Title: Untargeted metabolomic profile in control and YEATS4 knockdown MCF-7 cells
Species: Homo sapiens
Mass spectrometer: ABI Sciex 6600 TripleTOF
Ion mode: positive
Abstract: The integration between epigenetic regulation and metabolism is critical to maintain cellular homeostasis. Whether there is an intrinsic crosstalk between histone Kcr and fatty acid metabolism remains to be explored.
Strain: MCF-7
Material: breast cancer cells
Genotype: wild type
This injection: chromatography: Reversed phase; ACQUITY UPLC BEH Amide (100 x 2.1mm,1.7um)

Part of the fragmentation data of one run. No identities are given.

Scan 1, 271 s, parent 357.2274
No.,mz,int %
1,70.0714,67
2,86.0989,67
3,122.8304,33
4,123.0486,33
5,124.0468,67
6,127.0877,33
7,130.9330,33
8,132.1079,33
9,153.0465,33
10,154.9404,33
11,155.0856,33
12,158.9971,33
13,160.0302,33
14,168.9971,33
15,170.0493,33
16,181.9520,33
17,183.1445,33
18,185.0609,33
19,214.9585,100
20,256.9839,67
21,257.9716,67
22,337.1122,67

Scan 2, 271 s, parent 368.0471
No.,mz,int %
1,40.9246,20
2,86.1002,20
3,120.0936,20
4,127.9908,20
5,131.9012,20
6,137.9622,20
7,140.8795,20
8,156.9481,20
9,165.0504,20
10,165.9635,20
11,167.1242,20
12,176.1526,40
13,177.1501,20
14,182.0866,40
15,184.9462,20
16,194.9259,20
17,210.0662,40
18,213.9726,40
19,245.1514,40
20,286.0357,100
21,294.0656,40
22,312.9426,40

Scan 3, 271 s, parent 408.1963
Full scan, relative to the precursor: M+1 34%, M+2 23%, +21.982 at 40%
No.,mz,int %
1,94.0682,50
2,116.0879,50
3,147.0048,50
4,154.9352,100
5,162.1904,50
6,180.1065,100
7,195.0220,50
8,203.9939,50
9,208.1092,100
10,214.9729,50
11,216.0375,50
12,221.1196,50
13,231.0315,50
14,236.0916,100
15,243.0435,50
16,243.9821,50
17,253.1325,100
18,254.1172,100
19,260.0208,50
20,279.0153,100
21,346.0576,100
22,390.2112,100

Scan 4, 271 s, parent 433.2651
No.,mz,int %
1,57.0703,10
2,81.0769,10
3,84.0844,10
4,86.0989,100
5,104.0407,10
6,127.9653,10
7,129.1141,10
8,130.0885,19
9,132.1014,10
10,144.0211,10
11,146.0657,19
12,147.1172,29
13,154.0914,10
14,162.9376,10
15,164.8230,10
16,192.1379,10
17,231.9895,10
18,244.0282,29
19,286.0428,19
20,320.0280,19
21,332.0481,19
22,433.2656,57

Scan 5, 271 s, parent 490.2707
No.,mz,int %
1,72.0844,67
2,90.0395,33
3,110.1160,33
4,115.0922,33
5,124.0076,33
6,129.1045,67
7,134.0892,33
8,141.1264,33
9,143.0916,67
10,146.0606,33
11,147.1121,33
12,171.0752,33
13,197.1336,67
14,200.8308,67
15,226.0537,33
16,228.0188,33
17,231.0977,67
18,242.1591,67
19,249.1126,67
20,260.2021,67
21,433.2480,100
22,472.2265,67

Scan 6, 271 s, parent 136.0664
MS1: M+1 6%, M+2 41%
No.,mz,int %
1,40.0224,4
2,43.0185,4
3,44.9571,4
4,45.0617,4
5,45.9901,4
6,51.9956,4
7,54.0029,5
8,55.0333,5
9,56.0524,4
10,62.0706,4
11,62.9261,4
12,65.0168,5
13,67.0368,5
14,68.0417,4
15,77.0151,16
16,82.0427,5
17,91.0598,5
18,92.0292,26
19,94.0422,10
20,109.0551,10
21,119.0378,100
22,136.0670,56

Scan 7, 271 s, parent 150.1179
No.,mz,int %
1,56.0503,54
2,61.0111,100
3,70.0667,6
4,74.0242,8
5,87.0285,8

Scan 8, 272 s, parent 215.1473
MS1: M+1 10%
No.,mz,int %
1,70.0667,100
2,98.9776,5
3,112.9237,5
4,154.9368,8

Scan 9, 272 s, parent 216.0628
No.,mz,int %
1,56.9673,5
2,70.0678,100
3,71.0725,18
4,86.0975,5
5,98.9776,13
6,113.0074,8
7,170.0839,5

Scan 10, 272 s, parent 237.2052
No.,mz,int %
1,40.9839,7
2,70.0655,7
3,86.0962,7
4,91.0584,7
5,94.0681,7
6,98.9762,21
7,108.0477,7
8,110.0731,7
9,118.0707,14
10,120.0935,7
11,124.0873,7
12,125.0740,100
13,146.0655,14
14,150.1187,7
15,157.1840,7
16,163.0737,7
17,174.9681,7
18,178.0414,7
19,184.1041,7
20,195.9001,7
21,219.0511,7
22,220.1424,7

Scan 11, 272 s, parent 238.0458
No.,mz,int %
1,56.0503,67
2,56.9641,67
3,59.0491,100
4,74.0267,67
5,80.0236,33
6,86.1001,33
7,87.0521,33
8,89.0420,33
9,102.0590,67
10,108.0507,33
11,110.0672,33
12,112.0012,33
13,114.9473,33
14,121.1059,33
15,124.0607,33
16,125.0693,33
17,126.0598,100
18,128.0447,33
19,130.0563,33
20,136.0457,33
21,142.9570,33
22,174.0862,100

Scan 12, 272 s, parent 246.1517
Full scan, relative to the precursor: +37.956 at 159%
No.,mz,int %
1,67.9802,20
2,72.0844,20
3,72.9556,20
4,77.9155,20
5,85.0277,100
6,86.1014,60
7,96.0398,20
8,98.0486,20
9,98.8909,20
10,102.0079,20
11,102.9725,60
12,112.0101,40
13,112.9999,40
14,114.0271,20
15,126.0235,40
16,136.0408,20
17,142.0025,20
18,143.0427,20
19,144.9297,20
20,146.9279,20
21,163.9633,20
22,177.0489,20

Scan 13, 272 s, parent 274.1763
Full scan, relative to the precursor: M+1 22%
No.,mz,int %
1,40.9461,8
2,43.0544,8
3,60.0806,15
4,69.0703,8
5,71.0500,100
6,83.0027,23
7,84.0469,8
8,85.0303,15
9,86.0975,23
10,98.9790,23
11,100.0261,8
12,102.9525,8
13,113.0612,15
14,126.9893,15
15,144.1053,23
16,153.0828,15
17,156.0461,15
18,168.0919,57
19,192.0053,15
20,196.0890,15
21,214.0999,23
22,274.1745,15

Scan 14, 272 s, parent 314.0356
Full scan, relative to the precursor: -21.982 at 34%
No.,mz,int %
1,56.9651,25
2,86.0975,25
3,97.9943,50
4,98.9845,75
5,104.1079,75
6,133.0901,25
7,138.0562,50
8,141.9857,25
9,154.9402,50
10,163.9273,25
11,164.9419,25
12,168.0901,50
13,172.0507,25
14,172.9477,50
15,182.9579,25
16,184.0755,100
17,193.0895,25
18,196.9400,25
19,199.9870,25
20,200.9720,50
21,213.9703,50
22,214.9665,75

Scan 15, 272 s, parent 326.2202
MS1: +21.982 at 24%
No.,mz,int %
1,56.9662,25
2,57.0723,50
3,59.0501,25
4,70.0678,100
5,86.0988,25
6,95.0808,25
7,98.9734,25
8,101.0619,25
9,145.8669,25
10,152.0517,25
11,154.0581,25
12,154.9368,25
13,183.1519,25
14,198.9787,25
15,199.9830,50
16,210.0537,25
17,213.1263,75
18,214.9603,75
19,216.1467,25
20,217.9895,25
21,242.9906,75
22,260.9981,50

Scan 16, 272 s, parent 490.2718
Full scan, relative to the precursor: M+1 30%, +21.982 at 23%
No.,mz,int %
1,72.0820,50
2,115.0890,100
3,143.0847,100
4,215.1046,50
5,227.8424,50
6,231.1039,50
7,242.1633,50
8,244.0126,50
9,249.0879,50
10,268.1207,50
11,271.9381,50
12,286.1542,100
13,307.0532,50
14,324.7944,50
15,329.0608,50
16,330.1835,50
17,332.0196,50
18,335.9517,50
19,345.1271,50
20,346.0049,50
21,347.9971,50
22,348.1702,50

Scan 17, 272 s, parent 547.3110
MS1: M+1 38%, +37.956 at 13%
No.,mz,int %
1,57.0691,11
2,70.0690,11
3,127.0875,11
4,138.8682,11
5,155.0907,21
6,188.8365,11
7,210.0721,11
8,212.1160,21
9,217.8567,11
10,226.1633,11
11,254.1550,21
12,265.1718,11
13,283.1855,100
14,295.7958,11
15,311.1796,53
16,318.2852,11
17,323.9743,11
18,327.1744,11
19,336.2145,21
20,339.0111,21
21,354.2303,32
22,382.2262,53

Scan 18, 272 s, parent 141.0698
No.,mz,int %
1,40.9488,3
2,42.0333,3
3,42.9669,3
4,44.0309,3
5,51.9429,3
6,53.0518,3
7,54.0349,7
8,54.9864,14
9,55.9935,4
10,56.9641,4
11,71.9544,7
12,76.8757,4
13,81.0477,100
14,82.0592,7
15,83.0014,11
16,85.0795,7
17,95.0658,23
18,98.9790,11
19,99.9868,7
20,111.0069,4
21,112.0875,4
22,123.0578,21

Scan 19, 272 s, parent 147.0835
No.,mz,int %
1,41.0415,15
2,43.0304,17
3,44.0496,17
4,54.9874,17
5,56.0545,17
6,60.0849,34
7,64.9296,86
8,65.0394,51
9,67.0518,17
10,71.9544,17
11,73.0877,34
12,78.9848,17
13,81.0502,17
14,82.0286,17
15,84.0804,100
16,87.8867,17
17,91.0544,17
18,92.0616,17
19,102.9340,17
20,119.0654,34
21,119.8980,17
22,133.9654,17

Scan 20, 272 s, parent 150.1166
No.,mz,int %
1,44.9797,4
2,56.0503,70
3,61.0111,100
4,74.0242,6
5,84.0482,3
6,87.0272,8

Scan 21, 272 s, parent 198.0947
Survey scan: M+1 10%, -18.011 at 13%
No.,mz,int %
1,54.9853,9
2,56.0513,3
3,61.0122,5
4,71.9532,3
5,96.0563,83
6,98.9762,100
7,110.0731,3
8,138.0678,67
9,156.0812,5

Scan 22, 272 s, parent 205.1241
No.,mz,int %
1,42.0351,4
2,55.0583,9
3,60.0468,4
4,72.0820,100
5,91.0544,7
6,96.0563,9
7,98.9790,11
8,103.0067,4
9,115.0559,11
10,117.0710,9
11,118.0676,75
12,130.0707,4
13,132.0819,14
14,138.0711,9
15,142.0712,9
16,143.0814,11
17,144.0850,18
18,146.0621,68
19,159.1015,9
20,170.0692,7
21,188.0782,7

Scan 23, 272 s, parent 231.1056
No.,mz,int %
1,43.0203,8
2,47.9646,8
3,55.0562,8
4,56.9651,17
5,65.9196,8
6,71.9293,8
7,72.0820,8
8,84.0456,100
9,85.0290,17
10,98.9748,59
11,99.9798,17
12,118.0661,42
13,125.0551,17
14,130.0547,42
15,141.0462,8
16,141.8669,8
17,143.0528,8
18,146.0638,25
19,147.0796,8
20,152.0378,8
21,154.0267,8
22,196.9716,17

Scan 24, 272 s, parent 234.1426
No.,mz,int %
1,45.0335,20
2,55.0552,60
3,56.0513,20
4,57.0352,20
5,58.9800,20
6,83.0501,80
7,84.0469,40
8,85.0691,20
9,86.0623,40
10,89.0632,20
11,97.0547,20
12,98.9790,40
13,102.9753,40
14,111.0439,100
15,123.0593,40
16,132.1077,40
17,144.0698,40
18,151.8680,40
19,155.0767,60
20,161.0717,40
21,173.0864,80
22,191.1630,40

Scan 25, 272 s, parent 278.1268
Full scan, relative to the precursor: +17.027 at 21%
No.,mz,int %
1,56.9174,33
2,61.0155,33
3,84.0469,67
4,98.9804,33
5,99.9770,33
6,104.0549,33
7,111.0410,33
8,112.9252,33
9,115.0785,33
10,122.0605,67
11,130.0515,100
12,139.9384,33
13,150.0670,33
14,154.0686,33
15,155.0767,67
16,162.0685,33
17,171.9788,33
18,173.0623,33
19,181.8589,33
20,188.0031,33
21,195.9257,33
22,212.0341,33

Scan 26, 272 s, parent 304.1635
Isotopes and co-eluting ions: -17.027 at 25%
No.,mz,int %
1,56.0450,20
2,69.0761,20
3,74.0605,100
4,81.0654,20
5,86.0662,40
6,98.9831,20
7,107.0465,40
8,110.0628,20
9,111.1239,20
10,116.0756,20
11,130.9328,40
12,156.9691,20
13,161.0467,20
14,173.0919,40
15,179.0329,20
16,183.0397,20
17,191.0892,20
18,198.0223,20
19,214.9624,40
20,218.9471,40
21,244.1333,40
22,286.0425,40

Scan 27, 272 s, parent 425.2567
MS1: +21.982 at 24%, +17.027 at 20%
No.,mz,int %
1,46.0663,20
2,70.0655,80
3,74.0448,20
4,93.9523,20
5,114.1412,20
6,116.0802,20
7,132.1029,60
8,160.9219,20
9,197.1413,20
10,213.1304,100
11,221.1089,20
12,230.2373,20
13,261.0526,20
14,271.0628,20
15,298.9560,20
16,305.1452,20
17,326.2016,20
18,328.2302,40
19,346.9231,20
20,357.2574,20
21,357.7649,20
22,378.1241,20

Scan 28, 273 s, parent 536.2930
No.,mz,int %
1,70.0690,8
2,86.0988,8
3,132.1045,16
4,133.1144,8
5,147.0659,32
6,149.0547,8
7,155.0855,48
8,159.0838,8
9,166.0918,8
10,201.1254,8
11,221.0880,16
12,268.1737,32
13,269.1296,32
14,281.0634,100
15,299.0727,16
16,337.2073,16
17,341.0376,16
18,355.2123,24
19,373.2129,16
20,415.0461,47
21,439.2355,16
22,503.1398,16

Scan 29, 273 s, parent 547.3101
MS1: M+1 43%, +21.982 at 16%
No.,mz,int %
1,172.1078,16
2,184.0812,16
3,212.1098,41
4,226.1591,16
5,265.1718,16
6,281.0634,16
7,283.1879,100
8,293.1310,16
9,311.1845,41
10,336.2145,16
11,354.2382,33
12,382.2234,49
13,385.9224,16
14,415.0546,16
15,465.1643,16
16,487.0516,16
17,490.2794,16
18,503.1240,16
19,511.3153,16
20,512.2723,16
21,529.3050,16
22,547.3098,50

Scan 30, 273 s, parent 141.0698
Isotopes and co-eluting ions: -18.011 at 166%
No.,mz,int %
1,42.0370,3
2,54.9865,3
3,81.0478,100
4,82.0530,4
5,83.0041,3
6,95.0659,23
7,98.9791,5
8,99.9814,7
9,123.0565,16

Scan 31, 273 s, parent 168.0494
No.,mz,int %
1,43.0314,60
2,44.0525,60
3,45.0373,40
4,59.0481,40
5,67.0531,40
6,79.0574,40
7,80.0577,40
8,81.0466,100
9,85.0006,40
10,87.0824,40
11,93.0637,40
12,94.0683,40
13,103.0597,40
14,104.0608,40
15,105.0653,40
16,108.0129,60
17,120.0891,100
18,121.0876,80
19,122.0933,100
20,123.0627,40
21,126.0206,80
22,150.0570,40

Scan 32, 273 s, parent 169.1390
No.,mz,int %
1,41.0191,4
2,54.9386,4
3,56.0199,4
4,57.0714,4
5,57.9025,4
6,67.0462,4
7,70.0339,4
8,77.0423,4
9,79.0561,12
10,81.0592,8
11,86.0964,4
12,88.9865,4
13,94.0696,4
14,95.0536,4
15,96.0468,27
16,97.0701,4
17,98.0487,8
18,104.0508,4
19,105.0365,4
20,124.0750,12
21,134.0681,100
22,152.0728,20

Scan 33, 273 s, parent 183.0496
No.,mz,int %
1,43.0185,9
2,44.0487,18
3,45.0364,9
4,54.9896,9
5,56.0472,9
6,56.9642,18
7,58.0288,9
8,67.0554,9
9,69.0459,9
10,73.0422,46
11,77.0275,9
12,80.9720,9
13,83.0003,18
14,83.9994,28
15,98.9777,28
16,99.9814,18
17,100.9717,100
18,108.0158,28
19,108.9981,28
20,111.0071,18
21,112.0088,18
22,126.0269,28

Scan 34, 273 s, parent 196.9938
No.,mz,int %
1,56.9663,100
2,70.0680,18
3,70.9590,55
4,72.9401,55
5,81.9639,18
6,96.9511,18
7,97.9973,18
8,98.9861,18
9,108.0830,18
10,108.9893,18
11,112.1145,18
12,113.9553,18
13,114.9596,18
14,124.0500,37
15,126.0253,18
16,132.9622,18
17,137.0576,18
18,137.9079,18
19,141.0781,18
20,142.9589,99
21,147.0747,18
22,152.9266,18

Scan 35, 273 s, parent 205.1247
No.,mz,int %
1,55.0553,12
2,60.0469,21
3,72.0821,70
4,85.9947,6
5,91.0586,6
6,102.9684,6
7,115.0636,12
8,117.0713,9
9,118.0678,100
10,130.0709,12
11,132.0886,14
12,142.0681,19
13,143.0766,35
14,144.0870,44
15,146.0641,67
16,150.9518,6
17,159.1000,12
18,163.9726,14
19,170.0677,12
20,188.0825,6

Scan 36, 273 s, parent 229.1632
No.,mz,int %
1,43.0527,20
2,56.9663,100
3,63.0701,20
4,63.9943,20
5,69.0681,20
6,70.0680,60
7,71.9569,40
8,81.9995,60
9,83.9801,20
10,85.0330,20
11,86.1003,40
12,86.9566,20
13,94.0015,20
14,98.9777,40
15,102.9328,60
16,103.9261,40
17,116.0743,100
18,118.0678,40
19,120.0860,60
20,142.0027,60
21,146.9180,100
22,183.1009,60

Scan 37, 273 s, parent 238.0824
No.,mz,int %
1,45.0458,33
2,46.0664,33
3,56.9737,33
4,59.0492,67
5,74.0268,33
6,80.0514,33
7,82.0008,67
8,84.0471,33
9,87.0457,33
10,97.9903,33
11,110.0659,33
12,119.0426,33
13,125.0066,67
14,126.0600,100
15,129.0551,33
16,135.9968,33
17,137.9888,33
18,146.0624,33
19,147.0696,67
20,150.9829,33
21,152.1126,33
22,174.0773,67

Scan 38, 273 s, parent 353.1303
No.,mz,int %
1,56.9642,14
2,67.9804,14
3,70.0633,14
4,84.0445,14
5,86.0951,14
6,91.0546,27
7,107.0045,14
8,118.9169,14
9,126.0648,14
10,128.0544,27
11,136.0771,14
12,138.0581,14
13,142.0982,14
14,163.9708,27
15,174.0625,27
16,176.0446,27
17,188.0150,27
18,198.9790,79
19,204.0462,27
20,220.9630,27
21,266.1160,27
22,312.0757,100

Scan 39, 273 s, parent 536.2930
No.,mz,int %
1,70.0644,16
2,147.0713,24
3,150.9725,8
4,154.0549,8
5,155.0875,32
6,182.0830,8
7,198.9751,8
8,201.1258,16
9,221.0926,16
10,268.1742,32
11,269.1255,16
12,281.0592,100
13,312.0733,16
14,326.9768,24
15,337.2028,16
16,341.0305,16
17,355.2182,16
18,415.0583,40
19,472.2666,16
20,503.1407,16
21,518.2930,16
22,536.2869,61

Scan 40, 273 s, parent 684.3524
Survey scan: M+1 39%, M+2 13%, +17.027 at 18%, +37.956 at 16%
No.,mz,int %
1,47.0166,12
2,58.0148,12
3,71.8854,12
4,86.0990,23
5,151.9411,12
6,155.0893,12
7,157.9799,23
8,164.0356,12
9,221.0905,23
10,225.0386,12
11,258.1479,12
12,259.1266,23
13,277.1360,35
14,295.1127,23
15,341.0279,23
16,355.0885,23
17,362.2186,47
18,390.2170,100
19,429.1074,66
20,536.2999,23
21,537.2897,35
22,553.1160,23

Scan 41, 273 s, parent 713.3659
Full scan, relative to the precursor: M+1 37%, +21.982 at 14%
No.,mz,int %
1,172.8039,6
2,185.0992,6
3,196.9049,6
4,203.1078,6
5,267.1487,6
6,328.1697,28
7,346.1781,11
8,350.1719,11
9,411.2134,17
10,429.2093,73
11,438.3032,11
12,447.2368,22
13,486.2464,17
14,502.2710,11
15,512.2573,17
16,530.2667,100
17,548.2975,11
18,570.3024,11
19,633.8763,11
20,659.3265,17
21,677.3467,42
22,695.3616,22

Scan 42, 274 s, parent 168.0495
No.,mz,int %
1,43.0305,50
2,44.0505,50
3,45.0344,50
4,59.0502,50
5,60.9563,25
6,67.0553,25
7,69.8951,25
8,79.0610,25
9,85.0057,25
10,85.9737,25
11,87.0836,50
12,91.0571,25
13,94.0668,25
14,95.0823,25
15,103.0581,25
16,104.0592,25
17,105.0666,50
18,108.0171,75
19,120.0874,50
20,122.0916,100
21,126.0236,100
22,150.0585,50

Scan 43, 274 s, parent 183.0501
No.,mz,int %
1,42.0351,10
2,44.0505,31
3,45.0344,20
4,54.9843,10
5,55.9672,10
6,56.9641,10
7,59.0491,10
8,64.9704,10
9,65.9254,10
10,71.9532,10
11,73.0421,31
12,73.9493,20
13,82.0160,20
14,83.0002,41
15,84.0032,31
16,98.9888,20
17,100.9744,100
18,108.0127,51
19,109.0009,41
20,112.0087,20
21,126.0267,31
22,183.0531,20

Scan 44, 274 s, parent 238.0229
No.,mz,int %
1,56.9641,67
2,83.9761,33
3,85.0757,33
4,86.0989,67
5,87.0482,33
6,89.0394,33
7,98.9762,33
8,100.9758,33
9,108.0463,33
10,112.9223,33
11,115.0785,33
12,121.0565,33
13,123.0376,33
14,124.0248,33
15,125.0112,67
16,125.9905,67
17,129.0565,67
18,137.0640,33
19,146.0639,33
20,147.0711,100
21,150.9827,33
22,160.0656,33

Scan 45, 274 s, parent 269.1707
No.,mz,int %
1,40.9614,3
2,56.9652,3
3,60.0446,6
4,65.9893,3
5,70.0373,3
6,83.0617,10
7,86.0989,13
8,93.0486,6
9,100.0121,6
10,110.0731,100
11,123.0469,6
12,136.0638,10
13,137.0525,10
14,156.0847,36
15,163.9760,49
16,165.0521,6
17,167.9682,6
18,170.0510,6
19,178.1484,6
20,181.9860,6
21,223.1638,6
22,242.2027,6

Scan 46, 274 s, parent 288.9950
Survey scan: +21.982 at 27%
No.,mz,int %
1,56.9673,4
2,83.0002,4
3,98.9790,6
4,99.9812,6
5,102.9554,4
6,119.9565,4
7,120.0797,4
8,127.0987,4
9,131.0519,4
10,142.0059,4
11,146.9229,4
12,163.9742,100
13,165.9652,9
14,181.9879,7
15,188.0186,6
16,228.9087,4
17,288.9976,6

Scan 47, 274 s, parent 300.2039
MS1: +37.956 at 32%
No.,mz,int %
1,45.0344,20
2,56.9652,10
3,69.0692,20
4,70.0643,100
5,86.0650,10
6,89.0619,20
7,98.9776,30
8,100.9715,10
9,102.9526,10
10,117.9822,10
11,126.9926,10
12,132.1046,20
13,141.1030,39
14,152.0622,20
15,154.9386,20
16,163.9742,79
17,172.9460,20
18,196.9461,30
19,214.9604,39
20,229.1618,20
21,247.2461,20
22,258.9724,20

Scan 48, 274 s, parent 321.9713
No.,mz,int %
1,47.0020,12
2,47.9033,12
3,59.0005,12
4,76.0267,12
5,98.9846,12
6,103.0467,12
7,112.9477,12
8,116.0182,12
9,130.0483,12
10,137.8186,12
11,162.1795,12
12,163.9724,85
13,168.1649,12
14,170.0546,24
15,193.0857,24
16,196.9540,24
17,214.9604,100
18,235.0927,24
19,281.0824,24
20,287.1847,24
21,304.9343,24
22,321.9716,24

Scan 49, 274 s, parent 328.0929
No.,mz,int %
1,60.0403,6
2,91.9026,12
3,98.9846,12
4,111.1225,6
5,113.0672,6
6,120.0874,6
7,123.9262,6
8,139.0869,6
9,142.0595,6
10,152.0622,12
11,154.9456,6
12,156.9463,6
13,157.9709,6
14,169.9905,18
15,180.0423,6
16,182.9960,6
17,184.1404,6
18,184.9575,6
19,196.9540,18
20,214.9563,100
21,244.9796,12
22,270.9820,18

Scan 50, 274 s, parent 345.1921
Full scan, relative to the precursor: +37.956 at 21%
No.,mz,int %
1,44.0505,100
2,64.8979,20
3,96.0935,20
4,115.0891,40
5,116.0606,20
6,126.0267,20
7,127.0242,40
8,130.9345,40
9,143.0865,40
10,146.1030,20
11,151.0639,20
12,157.1030,40
13,161.1039,60
14,161.8092,20
15,170.0583,40
16,183.0074,20
17,185.0971,40
18,192.1125,40
19,214.1000,40
20,214.9583,40
21,268.8923,40
22,285.1876,40

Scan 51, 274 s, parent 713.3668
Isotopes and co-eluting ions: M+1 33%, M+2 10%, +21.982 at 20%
No.,mz,int %
1,88.9930,17
2,130.9329,17
3,185.0990,17
4,203.1116,17
5,264.2848,17
6,266.1180,17
7,309.1255,17
8,310.1468,17
9,322.8725,17
10,328.1769,17
11,332.1632,17
12,332.9192,17
13,342.1313,17
14,344.1906,17
15,346.1724,34
16,368.1857,34
17,411.2100,34
18,429.2087,100
19,447.2183,34
20,525.4614,34
21,530.2660,86
22,677.3568,51

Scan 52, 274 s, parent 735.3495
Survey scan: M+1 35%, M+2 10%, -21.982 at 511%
No.,mz,int %
1,94.8973,4
2,169.9722,4
3,201.1295,4
4,217.9917,4
5,244.7729,4
6,261.1231,4
7,302.0282,4
8,310.9765,4
9,319.1384,4
10,328.1591,4
11,368.1965,4
12,406.2747,4
13,429.2057,4
14,447.1916,4
15,460.9911,4
16,473.9441,4
17,478.0251,4
18,513.3228,4
19,513.5010,4
20,530.2757,4
21,677.3641,7
22,735.3470,100

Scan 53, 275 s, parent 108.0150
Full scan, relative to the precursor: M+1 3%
No.,mz,int %
1,41.9358,86
2,42.9236,86
3,43.0701,86
4,46.0263,86
5,47.9666,86
6,50.0065,86
7,54.0370,86
8,58.0383,86
9,60.9980,86
10,65.0451,86
11,69.8891,86
12,70.0149,86
13,71.0204,86
14,72.0021,86
15,72.9496,86
16,74.0037,86
17,76.0548,86
18,77.9118,86
19,80.0613,86
20,81.0439,100
21,82.0287,100
22,83.0949,86

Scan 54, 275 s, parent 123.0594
No.,mz,int %
1,41.0262,14
2,42.0351,100
3,53.0416,4
4,68.0544,4
5,78.0359,10
6,80.0488,28
7,81.0566,4
8,82.0554,6
9,96.0453,4
10,123.0594,6

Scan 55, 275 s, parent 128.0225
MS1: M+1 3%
No.,mz,int %
1,42.0333,5
2,44.0496,100
3,66.9655,6
4,80.9819,4
5,110.0200,4

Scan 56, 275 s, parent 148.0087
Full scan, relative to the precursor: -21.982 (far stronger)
No.,mz,int %
1,44.0524,3
2,44.9788,13
3,46.9982,16
4,56.0513,9
5,58.0661,41
6,59.0750,3
7,60.0446,6
8,61.0254,3
9,64.8854,3
10,74.0073,100
11,82.0108,3
12,84.0302,3
13,85.0860,6
14,88.0251,13
15,102.0008,6
16,104.0678,3
17,117.1501,3
18,120.0134,6
19,127.8841,3
20,130.0675,3
21,138.8765,3

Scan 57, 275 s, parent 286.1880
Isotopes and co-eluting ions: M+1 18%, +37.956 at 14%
No.,mz,int %
1,45.0467,4
2,48.0708,4
3,70.0667,100
4,72.0832,4
5,74.0073,7
6,97.1046,7
7,116.0726,4
8,119.0777,4
9,127.0970,4
10,155.0855,4
11,163.9741,4
12,167.9644,4
13,169.1395,7
14,173.0993,7
15,195.0905,4
16,204.0459,4
17,209.0935,4
18,215.1458,4
19,223.0545,4
20,236.9343,4
21,240.1119,7
22,251.0726,4

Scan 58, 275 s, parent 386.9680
No.,mz,int %
1,70.0667,3
2,102.9739,3
3,108.0127,5
4,126.0251,100
5,136.0802,3
6,163.9705,5
7,216.0352,3
8,251.0437,5
9,273.0169,67
10,274.0186,3
11,274.1955,5
12,279.9713,3
13,346.0075,3
14,369.9323,3

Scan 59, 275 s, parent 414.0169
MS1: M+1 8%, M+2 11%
No.,mz,int %
1,163.9723,8
2,288.9927,100

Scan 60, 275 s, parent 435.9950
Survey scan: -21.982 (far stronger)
No.,mz,int %
1,148.0065,5
2,163.9741,13
3,288.9951,100
4,307.0089,8
5,310.9838,25

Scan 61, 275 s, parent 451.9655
No.,mz,int %
1,41.0676,18
2,49.9320,18
3,55.9640,18
4,60.0163,18
5,98.9874,18
6,100.0979,18
7,126.0235,36
8,132.0916,18
9,136.0638,18
10,140.9577,36
11,145.0990,18
12,163.9687,18
13,173.8323,18
14,186.1348,18
15,210.9489,18
16,229.9175,18
17,248.8418,18
18,251.0147,18
19,285.0261,18
20,297.9048,18
21,326.9406,54
22,451.9621,100

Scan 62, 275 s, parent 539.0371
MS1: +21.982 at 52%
No.,mz,int %
1,163.9831,22
2,288.9927,61
3,307.0040,4
4,414.0132,100
5,415.0289,5

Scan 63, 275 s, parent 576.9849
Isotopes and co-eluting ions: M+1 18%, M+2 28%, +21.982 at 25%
No.,mz,int %
1,128.8379,3
2,150.0670,3
3,163.9867,7
4,180.8729,3
5,184.0812,3
6,204.0017,3
7,210.2208,3
8,234.0917,3
9,251.0370,3
10,273.7651,3
11,278.2245,3
12,288.9879,14
13,296.2915,3
14,306.2018,3
15,326.9508,7
16,345.3726,3
17,359.0554,3
18,388.0428,3
19,413.9988,27
20,415.0232,7
21,451.9621,100
22,469.9688,14
